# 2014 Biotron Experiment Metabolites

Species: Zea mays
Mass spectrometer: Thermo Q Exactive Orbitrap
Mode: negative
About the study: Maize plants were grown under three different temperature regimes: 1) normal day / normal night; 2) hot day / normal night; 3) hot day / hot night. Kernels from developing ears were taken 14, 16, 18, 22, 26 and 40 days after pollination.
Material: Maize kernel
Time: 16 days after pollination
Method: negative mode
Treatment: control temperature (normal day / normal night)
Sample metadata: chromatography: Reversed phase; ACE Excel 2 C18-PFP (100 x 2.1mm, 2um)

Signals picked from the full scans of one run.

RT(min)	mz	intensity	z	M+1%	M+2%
2.48	171.0273	4.5e4	-	-	-
2.48	436.9639	4.2e4	-	-	-
2.48	190.9425	3.7e4	-	-	-
2.48	587.0273	3.0e4	-	-	-
2.48	252.9820	2.8e4	-	-	-
2.48	398.9156	2.5e4	-	-	-
2.48	393.5341	2.4e4	-	-	-
2.48	258.9295	2.3e4	-	-	-
2.49	336.9463	1.3e5	-	-	-
2.49	252.9934	1.1e5	-	-	-
2.49	360.9275	5.3e4	-	-	-
2.49	78.9582	5.0e4	-	-	-
2.49	298.9475	2.4e4	-	-	-
2.49	136.0152	2.3e4	-	-	-
2.50	430.9490	3.3e4	-	-	-
2.52	89.0238	2.8e5	-	-	-
2.53	352.9180	4.2e4	-	-	-
2.53	326.9460	2.7e4	-	-	-
2.53	320.9299	2.7e4	-	-	-
2.53	296.9836	2.3e4	-	-	-
2.54	75.0080	1.9e5	-	-	-
2.54	342.9621	1.1e5	-	-	-
2.54	404.9348	5.0e4	-	-	-
2.54	264.9466	4.3e4	-	-	-
2.54	182.9910	3.4e4	-	-	-
2.54	196.0229	2.3e4	-	-	-
2.55	98.9554	3.8e4	-	-	-
2.55	377.0858	3.5e4	-	-	-
2.55	410.9502	3.2e4	-	-	-
2.55	318.9648	2.5e4	-	-	-
2.58	364.9409	2.4e4	-	-	-
2.59	117.0553	2.7e4	-	-	-
2.59	420.9067	2.5e4	-	-	-
2.59	92.0250	2.2e4	-	-	-
2.60	89.9908	1.9e5	-	-	-
2.60	276.0171	6.0e4	-	-	-
2.60	215.0322	6.0e4	-	-	-
2.60	284.0249	4.7e4	-	-	-
2.60	197.9635	3.6e4	-	-	-
2.60	144.0301	3.1e4	-	-	-
2.60	398.7951	2.7e4	-	-	-
2.61	219.0137	3.3e4	-	-	-
2.61	217.0482	2.8e4	-	-	-
2.63	189.0401	7.1e4	-	-	-
2.63	348.9765	5.7e4	-	-	-
2.64	151.0261	1.8e5	-	-	-
2.64	130.0875	4.6e4	-	-	-
2.64	293.0491	2.6e4	-	-	-
2.66	455.1020	6.6e4	-	-	-
2.69	164.9478	1.0e5	-	-	-
2.69	341.1081	6.8e4	-	-	-
2.69	254.9164	2.8e4	-	-	-
2.70	112.8595	2.5e4	-	-	-
2.70	140.9861	2.2e4	-	-	-
2.71	193.0351	4.8e4	-	-	-
2.74	129.0558	3.1e4	-	-	-
2.74	123.0200	2.7e4	-	-	-
2.75	272.4419	2.3e4	-	-	-
2.76	330.0604	4.0e4	-	-	-
2.77	92.9743	2.3e4	-	-	-
2.79	204.0870	4.3e4	-	-	-
2.84	281.0361	3.8e4	-	-	-
2.84	112.9536	2.6e4	-	-	-
2.87	295.1034	4.9e4	-	-	-
2.90	215.0534	3.2e4	-	-	-
2.92	226.9175	2.6e4	-	-	-
2.94	78.9580	5.4e4	-	-	-
2.94	89.0747	3.4e4	-	-	-
2.94	113.1100	3.3e4	-	-	-
2.94	91.0932	2.6e4	-	-	-
2.94	88.8994	2.5e4	-	-	-
2.95	160.0438	3.8e4	-	-	-
2.96	379.0379	4.6e4	-	-	-
2.98	311.0487	9.7e4	1	15	-
2.98	357.0541	8.5e4	-	-	-
2.98	78.9580	5.6e4	-	-	-
3.00	279.0385	1.2e5	1	13	-
3.02	333.0581	5.4e4	-	-	-
3.03	320.9240	2.4e4	-	-	-
3.07	174.9342	4.9e4	-	-	-
3.07	205.0234	4.8e4	-	-	-
3.07	316.8953	2.5e4	-	-	-
3.08	115.0398	3.0e5	1	8	-
3.08	92.0066	1.5e5	-	-	-
3.09	183.0276	5.4e4	-	-	-
3.11	251.0148	3.1e4	-	-	-
3.12	150.9829	3.6e4	-	-	-
3.13	229.0330	3.2e4	-	-	-
3.15	323.0164	4.5e4	-	-	-
3.15	191.0563	3.3e4	-	-	-
3.20	78.9580	5.3e4	-	-	-
3.20	196.8939	4.4e4	-	-	-
3.25	136.9095	3.9e4	-	-	-
3.26	174.9344	5.1e4	-	-	-
3.28	92.0066	1.5e5	-	-	-
3.28	330.9666	4.3e4	-	-	-
3.28	280.9404	2.4e4	-	-	-
3.29	139.0037	4.9e4	-	-	-
3.29	346.0550	2.8e4	-	-	-
3.31	262.9780	1.6e5	1	9	-
